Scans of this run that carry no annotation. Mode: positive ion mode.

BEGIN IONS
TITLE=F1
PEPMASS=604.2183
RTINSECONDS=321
70.0645 999
155.0704 74
183.0627 65
193.0559 102
207.0613 65
235.1666 67
275.0890 69
278.1284 53
293.0948 52
END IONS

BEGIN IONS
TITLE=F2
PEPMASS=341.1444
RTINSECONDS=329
67.0558 74
79.0542 102
81.0702 159
82.0760 42
83.0494 180
93.0363 61
93.0689 170
95.0509 94
95.0890 104
96.1050 36
97.0626 34
111.0442 918
112.0458 79
121.0376 41
121.0624 44
121.0997 394
123.1159 69
125.0569 157
128.0674 40
139.0387 999
139.1125 63
140.0432 61
145.0949 55
149.0969 370
157.0488 108
160.0952 38
167.1060 388
168.1122 51
177.0595 42
177.0895 46
193.1356 40
195.0953 69
297.1165 33
304.1619 38
309.0688 45
END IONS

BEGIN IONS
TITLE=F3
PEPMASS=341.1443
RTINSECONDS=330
65.0370 44
67.0527 101
81.0693 183
83.0483 170
93.0343 89
93.0701 116
95.0525 65
95.0825 105
107.0471 37
111.0443 999
112.0459 60
119.0540 28
121.0258 41
121.1014 383
123.1492 30
125.0619 131
126.0642 30
133.1055 42
137.0617 37
139.0397 669
139.1141 75
140.0443 82
149.0957 264
150.0967 74
157.0439 66
167.1063 329
168.1106 50
177.0530 37
177.0908 58
177.1283 37
178.1080 41
195.1059 32
END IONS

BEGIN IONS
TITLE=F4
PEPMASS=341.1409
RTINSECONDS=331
65.0397 48
67.0559 134
79.0525 43
81.0702 126
82.0731 25
83.0482 133
87.0584 28
93.0331 72
93.0703 85
95.0510 70
95.0848 94
107.0479 39
107.0858 25
111.0432 836
112.0520 27
121.0256 87
121.1015 342
122.1022 59
123.1315 52
125.0586 210
128.0706 31
131.0876 29
133.0994 25
139.0385 999
139.1114 55
140.0386 104
145.0335 35
147.0733 42
149.0963 295
157.0497 102
167.1055 419
168.1167 27
177.0604 39
177.1048 26
203.0757 25
END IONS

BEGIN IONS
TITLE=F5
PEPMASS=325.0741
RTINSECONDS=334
79.0552 50
83.0463 39
93.0686 67
95.0179 41
95.0442 40
97.0294 117
111.0419 71
117.0296 48
123.0426 50
125.0145 65
135.0452 80
139.0309 44
145.0642 45
146.0348 44
149.0931 53
161.1977 53
162.9196 42
163.0394 999
164.0421 105
165.0575 41
177.0533 42
179.0883 50
183.0651 44
215.0873 38
271.1357 37
END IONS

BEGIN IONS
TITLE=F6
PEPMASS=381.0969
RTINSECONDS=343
84.0515 63
121.0302 69
139.0397 255
147.0440 62
175.0404 226
207.0662 999
208.0682 105
224.0634 60
225.0737 71
229.0767 48
261.1512 47
325.1503 63
345.1012 47
END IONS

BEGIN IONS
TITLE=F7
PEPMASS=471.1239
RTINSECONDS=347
71.0483 387
75.0440 23
85.0284 401
86.0298 31
97.0296 36
111.0415 24
129.0554 226
130.0633 29
145.0487 21
147.0674 63
163.0387 999
164.0415 120
165.0441 34
181.0524 35
325.0966 97
326.0921 44
END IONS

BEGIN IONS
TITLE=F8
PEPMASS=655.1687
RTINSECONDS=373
85.0271 56
283.1286 52
347.0784 999
348.0837 276
486.2448 50
509.1339 121
510.1555 58
END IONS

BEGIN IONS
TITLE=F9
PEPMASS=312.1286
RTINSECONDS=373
79.0522 50
81.0720 102
85.0658 46
107.0492 105
121.0639 79
125.0608 290
127.0431 46
133.0698 46
149.0586 67
149.0908 162
154.0828 55
159.0773 48
165.0711 46
167.0703 999
168.0879 68
175.0730 61
177.0906 45
179.0733 103
185.1028 78
195.0810 64
201.0939 63
213.0948 118
241.0871 81
247.1074 43
259.0927 57
END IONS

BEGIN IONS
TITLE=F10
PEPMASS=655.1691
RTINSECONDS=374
71.0487 86
85.0278 77
111.0416 48
163.0394 49
347.0734 999
348.0759 185
509.1216 130
END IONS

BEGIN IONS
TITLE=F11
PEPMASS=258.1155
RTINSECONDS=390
65.0446 48
71.0465 76
71.0642 59
99.0425 601
107.0849 54
111.0451 79
127.0396 999
135.0813 265
145.0632 113
149.0607 130
149.0923 66
163.0732 363
177.0939 55
183.0723 48
189.1470 49
191.0707 175
END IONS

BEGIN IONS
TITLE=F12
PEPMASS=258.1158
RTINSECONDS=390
79.0518 56
99.0473 433
100.0501 70
107.0965 93
111.0411 135
117.0682 48
127.0391 999
128.0413 83
128.0615 66
135.0803 297
145.0686 44
147.0747 48
163.0739 154
191.0677 195
218.0926 42
END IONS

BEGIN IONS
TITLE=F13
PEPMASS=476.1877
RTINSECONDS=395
73.0299 101
85.0269 209
97.0280 44
115.0395 134
133.0470 114
145.0480 119
152.0723 41
155.9999 47
163.0461 78
165.0951 141
167.1167 48
180.1222 47
317.0642 999
END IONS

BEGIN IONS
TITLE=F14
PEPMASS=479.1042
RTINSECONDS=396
69.0341 31
71.0498 30
85.0271 173
86.8759 30
91.0419 26
97.0282 39
99.0425 28
127.0375 54
145.0500 71
163.0382 27
263.0788 28
317.0636 999
318.0727 126
319.0670 65
END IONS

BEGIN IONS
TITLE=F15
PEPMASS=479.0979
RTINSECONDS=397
85.0263 116
87.0453 26
97.0278 44
99.0444 22
145.0504 32
163.0413 28
164.0502 30
302.6930 25
317.0640 999
318.0677 143
319.0692 35
END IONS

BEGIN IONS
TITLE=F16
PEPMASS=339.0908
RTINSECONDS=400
85.0316 56
97.0279 85
121.1322 48
139.0379 43
145.0287 292
177.0538 999
178.0595 165
END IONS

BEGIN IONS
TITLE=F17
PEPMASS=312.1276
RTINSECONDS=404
91.0536 95
93.0329 144
95.0504 142
97.0287 456
105.0696 94
119.0840 290
121.0258 213
121.0620 113
133.0629 130
135.0843 102
139.0393 156
147.0799 371
151.0735 96
161.0558 94
165.0892 159
167.0726 318
175.0745 198
181.0500 999
182.0530 108
185.0925 125
187.0756 118
193.0860 84
195.0807 92
201.0961 115
203.1080 107
211.0772 226
213.0934 259
229.0884 186
231.1024 122
239.0721 89
241.0843 192
257.0836 171
259.0956 631
260.1035 112
275.0896 123
277.1025 184
END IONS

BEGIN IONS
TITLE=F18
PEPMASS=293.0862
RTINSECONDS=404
67.0527 139
81.0705 138
91.0533 422
93.0686 153
95.0114 109
95.0508 119
97.0278 999
97.0664 101
105.0692 193
107.0858 133
109.0995 287
111.0053 257
111.0441 111
119.0872 559
121.0270 105
121.0978 117
131.0856 113
134.0689 103
147.0800 938
157.1019 193
159.0802 104
165.0553 159
165.0904 299
175.0753 401
175.1137 174
181.0497 237
185.0978 370
193.0894 130
195.0772 141
201.0917 111
203.0665 124
203.1050 152
213.0891 535
231.1002 133
241.0846 267
259.0973 539
END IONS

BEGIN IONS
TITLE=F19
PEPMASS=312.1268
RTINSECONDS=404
79.0516 74
91.0540 108
93.0722 102
97.0287 364
109.0656 83
109.0957 75
111.0048 77
119.0863 197
121.0293 141
121.0619 75
121.0993 66
137.0654 127
139.0396 91
147.0821 186
157.0994 81
165.0634 72
165.0894 218
167.0697 213
175.0800 180
181.0495 999
182.0539 168
185.0960 240
201.0880 143
203.1056 69
211.0828 110
213.0936 147
229.0845 222
231.1014 90
239.0761 91
241.0861 162
242.0990 76
257.0783 90
259.0967 498
260.1014 81
275.0928 91
277.0994 327
END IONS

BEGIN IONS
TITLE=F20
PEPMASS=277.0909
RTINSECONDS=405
79.0520 197
81.0723 107
83.0133 143
91.0534 507
93.0683 178
95.0121 100
95.0500 106
97.0284 888
97.0615 149
105.0704 335
107.0826 120
109.1000 458
111.0088 364
119.0857 560
129.0723 104
133.0635 142
134.0717 127
135.0842 117
137.0578 135
143.0875 104
147.0814 999
148.0851 190
151.0729 111
157.1022 259
161.0895 127
167.0877 115
171.0769 115
175.0746 217
185.0962 337
196.0813 111
197.1010 104
203.1036 118
213.0926 412
231.0968 108
241.0867 112
259.0998 295
END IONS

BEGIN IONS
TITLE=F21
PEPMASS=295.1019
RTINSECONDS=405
67.0512 127
85.0276 110
91.0543 503
93.0716 175
95.0512 157
95.0823 144
97.0297 999
105.0682 461
109.0594 114
109.1018 413
111.0072 309
119.0849 565
121.1025 130
129.0725 122
133.0650 222
137.0598 214
137.0930 118
147.0806 931
148.0839 144
149.0929 134
157.0998 194
161.0590 122
165.0901 256
167.0751 165
175.0757 591
181.0504 115
185.0963 287
193.0859 193
195.0808 199
203.1089 194
213.0897 739
231.1011 284
241.0872 352
242.0894 150
259.0958 851
260.0973 169
END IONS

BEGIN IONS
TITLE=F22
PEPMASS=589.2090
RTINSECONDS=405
167.0680 39
259.0952 49
277.1078 999
278.1107 147
295.1146 105
END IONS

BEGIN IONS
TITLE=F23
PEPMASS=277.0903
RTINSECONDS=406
69.0329 140
79.0553 133
81.0694 166
83.0131 187
91.0537 733
93.0701 206
95.0128 111
95.0481 111
97.0278 967
105.0709 342
107.0460 118
109.1019 471
111.0094 346
119.0880 681
121.0995 124
129.0681 147
133.0640 281
134.0736 162
135.0443 111
135.0805 114
137.0586 143
143.0854 134
147.0803 999
157.1026 215
161.0887 138
165.0848 130
167.0820 145
175.0761 392
185.0987 326
195.0804 129
203.1060 207
213.0928 514
214.0955 151
231.1028 233
241.0859 152
259.0977 360
END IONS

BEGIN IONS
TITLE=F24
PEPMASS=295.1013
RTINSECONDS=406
79.0520 120
91.0546 495
93.0692 186
95.0487 131
97.0290 999
98.0315 93
105.0700 276
109.0647 97
109.1017 420
111.0075 188
111.0444 115
119.0500 92
119.0856 540
121.0633 161
121.1010 111
125.0579 115
133.0643 171
137.0607 110
137.0970 151
147.0817 883
148.0816 142
157.1022 248
159.0802 117
161.0591 162
165.0888 264
167.0773 148
175.0779 439
185.0970 396
193.0871 179
195.0777 168
197.1000 101
203.1049 186
213.0890 603
231.1044 305
241.0924 221
259.0959 642
END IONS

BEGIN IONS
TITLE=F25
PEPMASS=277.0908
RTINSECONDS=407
67.0557 119
69.0349 124
79.0546 134
81.0683 102
83.0156 105
91.0537 750
93.0707 233
95.0134 191
95.0869 137
97.0286 985
97.0645 99
105.0695 388
109.1024 369
111.0071 470
119.0850 779
129.0694 179
133.0661 187
137.0594 108
137.0954 130
142.0754 100
143.0858 122
147.0812 999
148.0849 162
157.1023 185
161.0604 139
165.0898 116
167.0809 95
171.0789 115
175.0761 409
185.1001 258
195.0818 160
203.1083 111
213.0910 512
231.1016 161
241.0858 100
259.1002 227
END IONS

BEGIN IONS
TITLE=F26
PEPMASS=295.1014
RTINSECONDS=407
69.0345 101
91.0541 517
93.0718 145
95.0515 160
95.0851 101
97.0290 999
105.0695 180
109.1031 320
111.0077 205
119.0860 531
121.0632 141
129.0701 83
137.0593 123
137.0967 127
143.0855 91
147.0807 758
148.0844 118
149.0935 82
157.1025 149
161.0608 80
161.0917 105
165.0911 239
167.0830 135
175.0743 430
175.1115 82
185.0969 292
193.0874 135
195.0854 84
197.0948 105
203.1094 117
213.0919 612
214.0965 79
231.1003 248
241.0871 304
259.0950 633
260.1019 97
END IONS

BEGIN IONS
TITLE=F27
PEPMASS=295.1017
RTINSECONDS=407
79.0526 92
83.0122 105
91.0537 788
93.0711 163
95.0491 178
95.0851 143
97.0287 901
105.0698 377
109.1008 453
111.0082 213
119.0847 714
120.0884 105
121.0990 118
133.0636 190
137.0579 184
137.0962 87
147.0804 999
148.0851 145
149.0578 88
157.1034 134
161.0608 140
165.0903 293
167.0815 174
169.0981 89
175.0770 479
185.0943 384
193.0861 162
195.0784 197
197.0952 110
203.1063 283
213.0909 524
214.0970 102
231.1018 278
241.0881 261
259.0966 768
260.1010 105
END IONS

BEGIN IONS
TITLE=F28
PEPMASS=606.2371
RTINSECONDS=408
167.0686 27
181.0479 21
277.1068 999
278.1123 147
279.1144 22
293.1055 263
294.1012 60
295.1171 519
296.1219 61
311.1074 84
312.1436 538
313.1497 90
END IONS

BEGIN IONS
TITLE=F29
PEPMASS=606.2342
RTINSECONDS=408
181.0495 52
277.1070 999
278.1087 128
279.1108 23
293.1037 256
294.1049 36
295.1184 511
296.1197 76
296.1799 28
297.1171 22
311.1142 77
312.1451 617
313.1497 120
314.1535 25
END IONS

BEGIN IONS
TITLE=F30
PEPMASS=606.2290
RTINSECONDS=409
181.0501 76
203.0978 20
259.0950 20
275.0909 32
277.1089 999
277.2120 25
278.1178 119
279.1131 23
279.1588 22
293.1024 414
294.1039 59
295.1190 610
296.1170 64
311.1135 90
312.1432 619
313.1457 151
313.1942 43
END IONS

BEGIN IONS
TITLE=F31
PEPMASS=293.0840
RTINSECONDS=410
85.0290 110
91.0549 509
93.0386 103
93.0715 211
95.0497 211
95.0854 135
97.0282 898
105.0688 275
109.0649 106
109.1023 330
111.0067 182
119.0863 644
121.0289 123
121.1048 102
131.0845 116
133.0649 160
137.0617 133
137.0937 141
147.0806 999
157.1012 185
161.0575 103
161.0863 125
165.0916 250
167.0804 103
175.0766 350
181.0521 255
185.0979 317
193.0834 153
195.0835 124
197.0958 111
203.1056 202
213.0896 700
229.0820 116
231.1027 197
241.0821 309
259.0968 642
END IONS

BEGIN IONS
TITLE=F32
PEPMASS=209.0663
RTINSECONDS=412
67.0544 71
71.0442 60
77.0374 102
79.0550 218
81.0402 55
91.0537 721
93.0691 304
95.0505 84
105.0705 195
107.0465 52
107.0851 999
109.0700 64
113.1335 56
115.0551 138
117.0674 197
119.0876 66
121.0670 139
123.0430 136
135.0443 281
135.0788 633
145.0644 75
149.0578 57
191.0587 62
END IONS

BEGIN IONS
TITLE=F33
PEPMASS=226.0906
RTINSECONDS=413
69.0321 50
77.0388 39
79.0580 64
83.0511 39
91.0560 91
93.0708 182
95.0489 48
95.0764 41
97.0344 40
105.0715 82
107.0470 37
107.0856 509
108.0891 78
117.0691 105
121.0635 160
123.0451 34
130.8895 37
135.0455 83
135.0799 999
136.0828 128
149.0638 202
163.0733 370
164.0779 55
191.0700 337
191.1497 40
192.0754 73
END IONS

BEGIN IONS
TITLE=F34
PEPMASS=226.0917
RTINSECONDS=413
79.0549 63
91.0543 183
93.0693 144
97.0314 60
99.0452 52
107.0849 464
108.0918 52
115.0529 69
117.0720 69
119.0813 45
121.0641 280
123.0452 48
124.0454 43
135.0807 999
135.1706 41
136.0837 139
145.0633 54
145.0995 58
146.0650 66
149.0596 195
150.0614 60
163.0754 295
164.0793 77
173.0709 41
181.0513 42
191.0726 402
END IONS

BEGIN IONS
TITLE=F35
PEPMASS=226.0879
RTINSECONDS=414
69.0357 52
79.0543 199
91.0548 105
93.0677 191
95.0496 83
97.0319 62
105.0710 123
107.0552 66
107.0841 591
117.0670 112
121.0668 295
123.0452 56
135.0831 999
136.0428 90
136.0860 106
145.0641 87
145.1091 55
147.0816 60
149.0590 197
163.0777 259
191.0705 606
192.0776 82
END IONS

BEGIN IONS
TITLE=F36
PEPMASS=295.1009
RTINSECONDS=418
85.0334 103
91.0561 298
93.0680 151
95.0476 195
95.0863 152
97.0280 619
105.0714 260
109.1055 182
111.0079 346
119.0866 432
129.0694 154
131.0830 136
133.0658 124
135.0782 111
137.0599 246
137.0956 125
147.0792 992
148.0833 144
157.1051 144
163.0375 110
165.0558 150
165.0906 146
167.0756 121
168.0903 112
175.0749 376
177.0491 106
185.0982 347
193.0813 156
195.0790 258
197.0967 112
213.0905 722
231.1040 142
241.0870 412
259.0967 999
260.0931 220
277.1066 131
END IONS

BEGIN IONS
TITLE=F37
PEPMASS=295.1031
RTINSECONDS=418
69.0350 134
85.0272 172
91.0539 552
93.0694 204
95.0511 166
97.0269 908
105.0712 318
109.1010 319
111.0077 424
119.0864 643
129.0664 115
134.0723 193
137.0600 345
147.0804 987
148.0839 113
149.0955 131
157.0955 131
161.0568 255
163.0389 154
165.0797 178
167.0850 154
169.1039 133
171.0918 114
175.0738 494
185.0950 470
186.0949 113
187.0800 138
193.0874 133
195.0789 255
197.0960 193
203.1073 167
213.0908 889
231.1001 318
241.0854 501
259.0964 999
260.0979 206
END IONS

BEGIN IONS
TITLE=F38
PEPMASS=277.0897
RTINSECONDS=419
69.0342 173
81.0677 115
83.0142 111
85.0280 116
87.0422 127
91.0573 355
95.0135 530
95.0489 258
97.0276 618
105.0710 309
107.0854 144
109.0655 161
109.1014 259
111.0082 970
119.0867 465
121.0634 116
131.0871 126
133.0629 240
137.0582 146
147.0799 999
157.0982 253
161.0588 121
165.0901 156
167.0875 188
170.0773 129
175.0748 556
185.0952 392
187.0750 110
189.0936 117
195.0860 142
197.0977 126
203.1068 141
213.0907 561
231.1001 233
241.0898 257
259.0959 380
END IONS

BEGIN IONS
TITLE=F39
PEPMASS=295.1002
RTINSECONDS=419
69.0322 170
91.0546 383
95.0507 130
95.0819 88
97.0288 859
105.0705 279
109.1017 200
111.0071 435
119.0857 406
120.0871 98
131.0836 114
133.0628 243
134.0685 102
137.0604 157
137.0930 146
147.0798 873
148.0858 153
157.1000 157
161.0592 152
163.0371 100
165.0524 137
165.0909 250
167.0851 138
169.1002 104
175.0749 481
185.0952 422
193.0844 136
195.0814 181
196.0819 86
197.0918 196
213.0904 792
214.0920 145
231.1035 221
241.0875 417
259.0945 999
260.1007 204
END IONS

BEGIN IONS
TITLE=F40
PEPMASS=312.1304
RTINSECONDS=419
91.0549 118
95.0496 93
97.0289 321
97.0651 75
109.1016 70
111.0061 144
119.0869 202
135.0761 64
137.0594 90
137.0940 55
147.0810 320
148.0811 76
149.0941 84
161.0601 89
165.0550 64
165.0929 172
169.1035 60
175.0742 210
179.0793 68
181.0473 232
185.0983 151
193.0883 173
195.0813 93
197.0930 86
199.0738 57
203.1076 60
213.0904 338
214.0981 65
229.0861 68
231.1016 200
241.0865 562
242.0862 63
249.1086 72
259.0984 999
260.0988 148
277.1071 297
END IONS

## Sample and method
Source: Eremophila compacta
Mass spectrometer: micrOTOF-Q II
Phylogenetic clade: h10
Material: leaf extract
Setting: eremean
Title: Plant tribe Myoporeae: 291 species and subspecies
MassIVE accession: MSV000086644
